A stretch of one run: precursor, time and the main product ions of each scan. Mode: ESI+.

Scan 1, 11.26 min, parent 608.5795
moz:45.057 | relInt:104; moz:129.990 | relInt:97; moz:156.118 | relInt:73
moz:163.047 | relInt:96; moz:174.933 | relInt:78; moz:191.104 | relInt:73
moz:208.941 | relInt:97; moz:209.076 | relInt:71; moz:209.115 | relInt:507
moz:215.203 | relInt:71; moz:226.947 | relInt:76; moz:237.112 | relInt:374
moz:255.127 | relInt:75; moz:265.969 | relInt:71; moz:270.142 | relInt:71
moz:282.344 | relInt:80; moz:293.172 | relInt:111; moz:315.194 | relInt:76
moz:338.953 | relInt:106; moz:364.292 | relInt:80; moz:366.251 | relInt:76
moz:389.256 | relInt:80; moz:401.930 | relInt:111; moz:439.831 | relInt:82
moz:441.297 | relInt:87; moz:458.136 | relInt:71; moz:490.333 | relInt:85
moz:507.404 | relInt:174; moz:530.514 | relInt:73; moz:561.448 | relInt:116
moz:563.465 | relInt:999; moz:564.468 | relInt:532; moz:565.478 | relInt:111
moz:577.358 | relInt:71; moz:605.412 | relInt:83; moz:606.429 | relInt:97

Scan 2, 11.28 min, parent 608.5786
moz:108.124 | relInt:105; moz:112.123 | relInt:86; moz:182.048 | relInt:103
moz:185.133 | relInt:101; moz:191.104 | relInt:118; moz:209.115 | relInt:938
moz:227.193 | relInt:84; moz:237.109 | relInt:408; moz:238.117 | relInt:309
moz:239.121 | relInt:111; moz:282.316 | relInt:99; moz:293.175 | relInt:482
moz:336.919 | relInt:191; moz:355.300 | relInt:86; moz:362.915 | relInt:177
moz:406.951 | relInt:84; moz:413.103 | relInt:84; moz:426.752 | relInt:99
moz:430.910 | relInt:84; moz:470.762 | relInt:97; moz:473.825 | relInt:95
moz:487.740 | relInt:111; moz:507.401 | relInt:208; moz:508.546 | relInt:238
moz:509.554 | relInt:135; moz:518.553 | relInt:86; moz:520.626 | relInt:95
moz:521.571 | relInt:90; moz:561.447 | relInt:166; moz:562.458 | relInt:177
moz:563.466 | relInt:999; moz:564.467 | relInt:404; moz:564.570 | relInt:107
moz:565.491 | relInt:154; moz:590.723 | relInt:92; moz:605.413 | relInt:170

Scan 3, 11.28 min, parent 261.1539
moz:233.229 | relInt:454; moz:259.074 | relInt:354; moz:259.108 | relInt:999
moz:259.282 | relInt:636

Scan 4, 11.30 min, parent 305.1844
moz:303.102 | relInt:999; moz:303.146 | relInt:850; moz:303.195 | relInt:999

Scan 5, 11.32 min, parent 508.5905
moz:109.105 | relInt:229; moz:127.033 | relInt:149; moz:162.955 | relInt:146
moz:165.160 | relInt:132; moz:186.095 | relInt:142; moz:193.210 | relInt:156
moz:240.133 | relInt:135; moz:246.138 | relInt:156; moz:256.259 | relInt:999
moz:256.308 | relInt:226; moz:268.297 | relInt:146; moz:284.293 | relInt:399
moz:298.315 | relInt:128; moz:340.361 | relInt:205; moz:355.371 | relInt:132
moz:355.814 | relInt:132; moz:371.161 | relInt:153; moz:373.458 | relInt:139
moz:377.082 | relInt:128; moz:381.213 | relInt:173; moz:419.217 | relInt:160
moz:426.366 | relInt:128; moz:437.237 | relInt:149; moz:439.137 | relInt:173
moz:441.293 | relInt:264; moz:443.318 | relInt:170; moz:460.870 | relInt:153
moz:462.209 | relInt:187; moz:469.336 | relInt:232; moz:505.288 | relInt:128
moz:506.532 | relInt:309; moz:506.792 | relInt:146

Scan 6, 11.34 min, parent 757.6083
moz:158.964 | relInt:87; moz:218.915 | relInt:68; moz:226.952 | relInt:162
moz:253.863 | relInt:76; moz:265.968 | relInt:76; moz:280.001 | relInt:85
moz:302.177 | relInt:71; moz:307.971 | relInt:73; moz:320.860 | relInt:71
moz:351.797 | relInt:83; moz:353.105 | relInt:70; moz:362.930 | relInt:71
moz:376.939 | relInt:70; moz:387.209 | relInt:71; moz:418.891 | relInt:80
moz:420.367 | relInt:90; moz:420.898 | relInt:73; moz:469.936 | relInt:78
moz:482.363 | relInt:82; moz:484.862 | relInt:73; moz:485.870 | relInt:83
moz:607.412 | relInt:89; moz:633.376 | relInt:80; moz:658.319 | relInt:73
moz:692.837 | relInt:80; moz:693.472 | relInt:71; moz:696.343 | relInt:87
moz:697.363 | relInt:123; moz:711.384 | relInt:158; moz:712.383 | relInt:918
moz:713.383 | relInt:999; moz:714.388 | relInt:115; moz:715.390 | relInt:122
moz:753.414 | relInt:75; moz:753.497 | relInt:73; moz:755.451 | relInt:207

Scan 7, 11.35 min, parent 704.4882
moz:147.138 | relInt:125; moz:156.021 | relInt:101; moz:158.963 | relInt:332
moz:187.153 | relInt:121; moz:189.170 | relInt:202; moz:205.200 | relInt:97
moz:226.951 | relInt:952; moz:227.949 | relInt:168; moz:251.121 | relInt:99
moz:260.900 | relInt:115; moz:289.096 | relInt:168; moz:292.023 | relInt:111
moz:294.938 | relInt:125; moz:345.156 | relInt:356; moz:346.165 | relInt:142
moz:347.228 | relInt:117; moz:359.129 | relInt:109; moz:361.136 | relInt:123
moz:362.921 | relInt:184; moz:402.222 | relInt:115; moz:430.914 | relInt:999
moz:432.924 | relInt:133; moz:495.262 | relInt:115; moz:498.897 | relInt:326
moz:498.981 | relInt:101; moz:499.896 | relInt:113; moz:566.894 | relInt:178
moz:634.537 | relInt:111; moz:634.880 | relInt:150; moz:634.918 | relInt:168
moz:636.946 | relInt:109; moz:669.966 | relInt:144; moz:670.945 | relInt:111
moz:701.400 | relInt:109; moz:702.407 | relInt:140; moz:702.889 | relInt:115

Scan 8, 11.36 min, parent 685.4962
moz:101.904 | relInt:119; moz:137.056 | relInt:94; moz:152.074 | relInt:89
moz:158.962 | relInt:185; moz:226.956 | relInt:328; moz:236.128 | relInt:108
moz:241.072 | relInt:103; moz:243.931 | relInt:98; moz:264.131 | relInt:119
moz:271.002 | relInt:105; moz:300.201 | relInt:147; moz:302.793 | relInt:101
moz:315.154 | relInt:101; moz:320.866 | relInt:126; moz:325.071 | relInt:138
moz:332.908 | relInt:91; moz:362.934 | relInt:91; moz:378.904 | relInt:108
moz:380.284 | relInt:124; moz:441.302 | relInt:94; moz:459.854 | relInt:94
moz:464.260 | relInt:101; moz:483.385 | relInt:103; moz:498.892 | relInt:105
moz:541.419 | relInt:101; moz:552.342 | relInt:91; moz:586.451 | relInt:168
moz:612.434 | relInt:91; moz:628.626 | relInt:115; moz:629.509 | relInt:91
moz:634.437 | relInt:105; moz:636.328 | relInt:115; moz:681.420 | relInt:105
moz:683.361 | relInt:138; moz:683.432 | relInt:999; moz:683.519 | relInt:213

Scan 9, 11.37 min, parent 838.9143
moz:158.962 | relInt:230; moz:159.966 | relInt:81; moz:226.951 | relInt:928
moz:227.955 | relInt:131; moz:265.960 | relInt:78; moz:288.230 | relInt:80
moz:294.934 | relInt:132; moz:300.995 | relInt:80; moz:362.928 | relInt:224
moz:362.982 | relInt:89; moz:363.915 | relInt:114; moz:364.942 | relInt:74
moz:371.219 | relInt:78; moz:390.871 | relInt:86; moz:394.859 | relInt:131
moz:430.914 | relInt:748; moz:431.918 | relInt:101; moz:434.890 | relInt:74
moz:454.229 | relInt:77; moz:473.924 | relInt:77; moz:498.901 | relInt:258
moz:566.888 | relInt:999; moz:566.956 | relInt:92; moz:567.889 | relInt:143
moz:605.896 | relInt:106; moz:634.880 | relInt:444; moz:666.412 | relInt:81
moz:702.860 | relInt:541; moz:703.869 | relInt:134; moz:704.869 | relInt:108
moz:770.854 | relInt:254; moz:771.484 | relInt:86; moz:772.485 | relInt:80
moz:823.406 | relInt:81; moz:836.530 | relInt:103; moz:837.324 | relInt:80

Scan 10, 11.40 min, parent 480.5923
moz:109.099 | relInt:264; moz:137.133 | relInt:212; moz:179.178 | relInt:247
moz:205.055 | relInt:241; moz:214.264 | relInt:341; moz:248.906 | relInt:235
moz:256.297 | relInt:264; moz:257.256 | relInt:253; moz:282.287 | relInt:229
moz:284.293 | relInt:229; moz:433.396 | relInt:258; moz:434.288 | relInt:247
moz:435.358 | relInt:235; moz:437.217 | relInt:241; moz:437.304 | relInt:317
moz:439.659 | relInt:229; moz:441.292 | relInt:999; moz:442.306 | relInt:358
moz:476.083 | relInt:206; moz:477.314 | relInt:165; moz:477.413 | relInt:229
moz:477.513 | relInt:206; moz:478.275 | relInt:223; moz:478.355 | relInt:159
moz:478.497 | relInt:206; moz:478.780 | relInt:235

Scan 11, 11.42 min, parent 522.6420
moz:184.891 | relInt:226; moz:188.984 | relInt:235; moz:226.213 | relInt:258
moz:252.874 | relInt:299; moz:270.313 | relInt:516; moz:282.315 | relInt:226
moz:294.941 | relInt:216; moz:315.262 | relInt:341; moz:318.936 | relInt:262
moz:320.865 | relInt:999; moz:381.193 | relInt:239; moz:387.141 | relInt:221
moz:388.853 | relInt:764; moz:424.280 | relInt:221; moz:429.313 | relInt:212
moz:442.287 | relInt:253; moz:454.971 | relInt:276; moz:455.320 | relInt:322
moz:456.833 | relInt:479; moz:457.028 | relInt:230; moz:478.317 | relInt:244
moz:481.341 | relInt:322; moz:490.782 | relInt:230; moz:506.939 | relInt:276
moz:519.359 | relInt:723; moz:520.321 | relInt:350; moz:520.359 | relInt:414
moz:520.431 | relInt:488; moz:520.543 | relInt:419; moz:520.585 | relInt:580
moz:520.852 | relInt:244

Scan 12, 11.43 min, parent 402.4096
moz:105.070 | relInt:252; moz:128.143 | relInt:173; moz:129.984 | relInt:314
moz:145.107 | relInt:157; moz:146.099 | relInt:169; moz:150.092 | relInt:999
moz:150.114 | relInt:178; moz:151.095 | relInt:210; moz:158.039 | relInt:165
moz:158.993 | relInt:149; moz:222.148 | relInt:178; moz:226.950 | relInt:190
moz:265.956 | relInt:467; moz:284.263 | relInt:215; moz:312.046 | relInt:194
moz:326.655 | relInt:248; moz:368.092 | relInt:173; moz:399.201 | relInt:210
moz:399.310 | relInt:157; moz:400.182 | relInt:169; moz:400.313 | relInt:111

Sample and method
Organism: Cyanobacteria
Acquired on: maXis
Study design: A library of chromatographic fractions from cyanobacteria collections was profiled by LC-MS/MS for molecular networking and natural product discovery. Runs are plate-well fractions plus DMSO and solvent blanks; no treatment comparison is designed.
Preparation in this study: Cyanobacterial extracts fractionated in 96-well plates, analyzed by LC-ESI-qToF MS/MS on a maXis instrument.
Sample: method: LC-ESI-qToF MS/MS, maXis
Project: Cyanobacteria
MassIVE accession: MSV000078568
